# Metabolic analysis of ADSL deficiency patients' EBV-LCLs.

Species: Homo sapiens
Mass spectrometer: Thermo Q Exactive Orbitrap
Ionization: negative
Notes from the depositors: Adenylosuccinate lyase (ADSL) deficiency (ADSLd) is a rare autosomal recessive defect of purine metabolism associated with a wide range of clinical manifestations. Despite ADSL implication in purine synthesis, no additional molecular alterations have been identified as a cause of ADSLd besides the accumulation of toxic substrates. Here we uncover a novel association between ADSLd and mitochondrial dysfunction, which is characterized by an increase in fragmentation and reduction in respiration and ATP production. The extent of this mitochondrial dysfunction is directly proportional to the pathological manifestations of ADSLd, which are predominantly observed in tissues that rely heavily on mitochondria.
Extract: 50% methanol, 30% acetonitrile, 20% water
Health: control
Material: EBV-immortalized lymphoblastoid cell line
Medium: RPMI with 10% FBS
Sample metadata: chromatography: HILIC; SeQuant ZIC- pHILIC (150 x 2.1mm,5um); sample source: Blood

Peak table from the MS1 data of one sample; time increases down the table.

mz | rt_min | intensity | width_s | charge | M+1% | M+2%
178.815 | 8.55 | 4.2e5 | 95 | - | - | -
142.051 | 8.55 | 1.9e5 | 5 | - | - | -
212.835 | 8.55 | 1.8e5 | 180 | - | - | -
140.919 | 8.55 | 1.5e5 | 117 | - | - | -
254.882 | 8.55 | 1.5e5 | 98 | - | - | -
195.906 | 8.55 | 1.2e5 | 115 | - | - | -
114.936 | 8.55 | 1.1e5 | 58 | - | - | -
114.902 | 8.55 | 9.4e4 | 106 | - | - | -
155.947 | 8.55 | 7.2e4 | 33 | - | - | -
272.922 | 8.55 | 5.8e4 | 90 | - | - | -
232.925 | 8.57 | 5.3e5 | 101 | - | - | -
313.931 | 8.57 | 1.2e5 | 93 | - | - | -
224.763 | 8.57 | 9.3e4 | 58 | - | - | -
162.960 | 8.59 | 5.3e5 | 116 | - | - | -
95.980 | 8.59 | 5.3e5 | 120 | - | - | -
294.904 | 8.59 | 2.2e5 | 96 | - | - | -
146.966 | 8.59 | 1.9e5 | 92 | - | - | -
400.868 | 8.59 | 1.2e5 | 83 | - | - | -
178.072 | 8.59 | 1.0e5 | 24 | - | - | -
204.099 | 8.59 | 7.6e4 | 15 | - | - | -
149.061 | 8.59 | 6.8e4 | 131 | - | - | -
337.907 | 8.59 | 6.1e4 | 30 | - | - | -
139.976 | 8.61 | 6.5e4 | 33 | - | - | -
444.199 | 8.61 | 5.5e4 | 51 | - | - | -
154.947 | 8.63 | 4.9e5 | 105 | - | - | -
173.957 | 8.63 | 4.1e5 | 96 | - | - | -
76.970 | 8.63 | 3.5e5 | 8 | - | - | -
233.924 | 8.63 | 9.4e4 | 82 | - | - | -
268.925 | 8.63 | 8.0e4 | 91 | - | - | -
140.986 | 8.63 | 6.7e4 | 45 | - | - | -
235.954 | 8.65 | 2.4e5 | 97 | - | - | -
131.046 | 8.65 | 8.9e4 | 19 | - | - | -
191.020 | 8.65 | 8.8e4 | 20 | - | - | -
220.767 | 8.65 | 7.8e4 | 30 | - | - | -
312.012 | 8.67 | 1.2e5 | 91 | - | - | -
94.993 | 8.67 | 6.5e4 | 16 | - | - | -
176.817 | 8.70 | 2.7e5 | 95 | - | - | -
180.813 | 8.72 | 2.0e5 | 66 | - | - | -
275.054 | 8.72 | 9.3e4 | 34 | - | - | -
94.970 | 8.72 | 7.1e4 | 18 | - | - | -
219.140 | 8.72 | 6.7e4 | 6 | - | - | -
194.940 | 8.72 | 6.0e4 | 97 | - | - | -
302.073 | 8.74 | 1.8e5 | 28 | - | - | -
222.765 | 8.74 | 1.3e5 | 53 | - | - | -
88.049 | 8.74 | 9.5e4 | 112 | - | - | -
239.077 | 8.74 | 8.8e4 | 30 | - | - | -
221.067 | 8.74 | 6.2e4 | 25 | - | - | -
129.092 | 8.78 | 6.8e5 | 48 | - | - | -
125.900 | 8.78 | 3.0e5 | 13 | - | - | -
122.968 | 8.78 | 1.7e5 | 129 | - | - | -
206.950 | 8.78 | 1.5e5 | 116 | - | - | -
149.046 | 8.80 | 9.6e4 | 32 | - | - | -
321.002 | 8.80 | 6.4e4 | 27 | - | - | -
319.004 | 8.82 | 7.5e4 | 23 | - | - | -
310.903 | 8.82 | 7.0e4 | 88 | - | - | -
222.915 | 8.82 | 6.4e4 | 64 | - | - | -
283.155 | 8.82 | 5.6e4 | 34 | - | - | -
76.970 | 8.86 | 3.7e5 | 32 | - | - | -
140.978 | 8.86 | 1.2e5 | 116 | - | - | -
193.065 | 8.86 | 6.5e4 | 15 | - | - | -
272.019 | 8.86 | 5.5e4 | 53 | - | - | -
167.058 | 8.89 | 2.4e5 | 213 | - | - | -
260.980 | 8.89 | 2.1e5 | 32 | - | - | -
217.030 | 8.89 | 1.3e5 | 23 | - | - | -
125.900 | 8.91 | 3.7e5 | 18 | - | - | -
96.977 | 8.91 | 3.4e5 | 25 | - | - | -
211.001 | 8.91 | 2.1e5 | 15 | - | - | -
358.136 | 8.95 | 1.3e5 | 14 | - | - | -
351.962 | 8.95 | 7.7e4 | 13 | - | - | -
94.977 | 8.95 | 7.0e4 | 43 | - | - | -
256.086 | 8.95 | 5.6e4 | 52 | - | - | -
239.140 | 8.97 | 8.1e5 | 224 | - | - | -
242.052 | 8.97 | 2.7e5 | 58 | - | - | -
203.029 | 8.97 | 1.8e5 | 14 | - | - | -
202.033 | 8.97 | 1.2e5 | 13 | - | - | -
285.990 | 8.97 | 1.2e5 | 13 | - | - | -
118.046 | 8.97 | 8.6e4 | 8 | - | - | -
219.142 | 8.97 | 8.4e4 | 19 | - | - | -
94.992 | 8.97 | 7.0e4 | 49 | - | - | -
349.162 | 8.97 | 7.0e4 | 32 | - | - | -
118.038 | 8.99 | 8.3e4 | 10 | - | - | -
94.971 | 8.99 | 7.0e4 | 18 | - | - | -
300.130 | 8.99 | 6.5e4 | 11 | - | - | -
259.091 | 9.01 | 4.8e5 | 11 | - | - | -
158.043 | 9.01 | 2.6e5 | 15 | - | - | -
245.997 | 9.01 | 1.6e5 | 11 | - | - | -
369.994 | 9.03 | 1.5e5 | 15 | - | - | -
293.016 | 9.03 | 1.1e5 | 19 | - | - | -
180.025 | 9.03 | 8.7e4 | 15 | - | - | -
294.013 | 9.03 | 8.0e4 | 16 | - | - | -
383.115 | 9.03 | 5.9e4 | 20 | - | - | -
265.048 | 9.05 | 4.0e5 | 10 | - | - | -
290.088 | 9.05 | 1.9e5 | 16 | - | - | -
72.009 | 9.05 | 1.8e5 | 21 | - | - | -
339.141 | 9.05 | 8.1e4 | 13 | - | - | -
124.000 | 9.05 | 7.7e4 | 23 | - | - | -
119.048 | 9.05 | 6.4e4 | 10 | - | - | -
287.030 | 9.05 | 6.3e4 | 6 | - | - | -
392.995 | 9.05 | 5.8e4 | 10 | - | - | -
258.982 | 9.08 | 2.2e5 | 28 | - | - | -
